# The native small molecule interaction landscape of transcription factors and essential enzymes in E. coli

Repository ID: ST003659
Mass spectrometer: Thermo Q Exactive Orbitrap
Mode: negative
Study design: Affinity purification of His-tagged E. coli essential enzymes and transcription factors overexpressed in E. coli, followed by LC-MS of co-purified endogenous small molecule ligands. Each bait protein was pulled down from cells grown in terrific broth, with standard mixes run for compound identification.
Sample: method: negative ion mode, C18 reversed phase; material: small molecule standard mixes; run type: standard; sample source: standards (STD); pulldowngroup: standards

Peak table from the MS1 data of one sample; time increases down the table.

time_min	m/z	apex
0.62	572.799	2.6e4
0.64	590.794	1.1e5
0.64	447.843	1.1e5
0.64	472.852	8.9e4
0.64	474.867	8.3e4
0.64	638.778	6.9e4
0.64	430.878	5.9e4
0.64	305.926	5.9e4
0.64	314.952	5.7e4
0.64	565.832	5.7e4
0.64	503.864	5.4e4
0.64	576.832	5.4e4
0.64	618.788	5.4e4
0.64	590.846	5.2e4
0.64	556.804	5.2e4
0.64	525.805	4.8e4
0.64	483.820	4.6e4
0.64	453.862	4.6e4
0.64	377.919	4.3e4
0.64	475.832	4.3e4
0.64	392.852	3.8e4
0.64	236.932	3.6e4
0.64	410.955	3.5e4
0.64	467.843	3.4e4
0.64	612.771	3.4e4
0.64	279.908	3.4e4
0.64	790.741	3.3e4
0.64	250.912	3.2e4
0.64	688.778	3.0e4
0.64	265.928	3.0e4
0.64	307.910	2.9e4
0.64	407.857	2.8e4
0.64	191.945	2.7e4
0.64	184.993	2.6e4
0.64	256.236	2.6e4
0.64	216.951	2.5e4
0.65	494.857	7.4e4
0.65	461.851	6.9e4
0.65	594.805	5.5e4
0.65	600.777	4.5e4
0.65	540.828	4.3e4
0.65	542.806	4.2e4
0.65	624.797	3.2e4
0.67	526.829	1.0e5
0.67	407.894	7.5e4
0.67	516.825	6.2e4
0.67	610.782	6.1e4
0.67	454.843	5.3e4
0.67	174.894	4.4e4
0.67	356.876	4.0e4
0.67	382.875	3.9e4
0.67	393.897	3.9e4
0.67	263.911	3.5e4
0.67	356.924	3.1e4
0.67	302.935	2.9e4
0.67	597.766	2.9e4
0.67	416.915	2.8e4
0.69	522.800	1.1e5
0.69	394.876	1.1e5
0.69	348.923	8.4e4
0.69	510.834	8.0e4
0.69	608.788	7.6e4
0.69	200.971	7.5e4
0.69	280.998	6.1e4
0.69	515.965	5.5e4
0.69	584.801	5.5e4
0.69	480.824	5.2e4
0.69	442.841	5.2e4
0.69	370.890	4.7e4
0.69	433.846	4.6e4
0.69	497.817	4.3e4
0.69	463.830	4.2e4
0.69	351.043	4.1e4
0.69	455.843	3.3e4
0.69	374.850	3.2e4
0.69	496.820	2.9e4
0.69	300.902	2.8e4
0.69	691.929	2.5e4
0.69	418.842	2.4e4
0.69	564.795	2.3e4
0.70	561.971	1.1e5
0.70	504.808	1.1e5
0.70	478.018	7.0e4
0.70	499.988	6.5e4
0.70	334.881	5.5e4
0.70	722.768	4.3e4
0.70	354.052	3.7e4
0.70	524.798	3.6e4
0.70	409.845	3.5e4
0.70	389.885	3.3e4
0.70	151.025	3.2e4
0.70	441.835	2.8e4
0.70	639.781	2.6e4
0.70	484.010	2.4e4
0.72	496.978	7.0e4
0.72	386.008	6.9e4
0.72	622.746	4.2e4
0.72	408.838	3.9e4
0.72	434.995	3.5e4
0.72	396.847	3.2e4
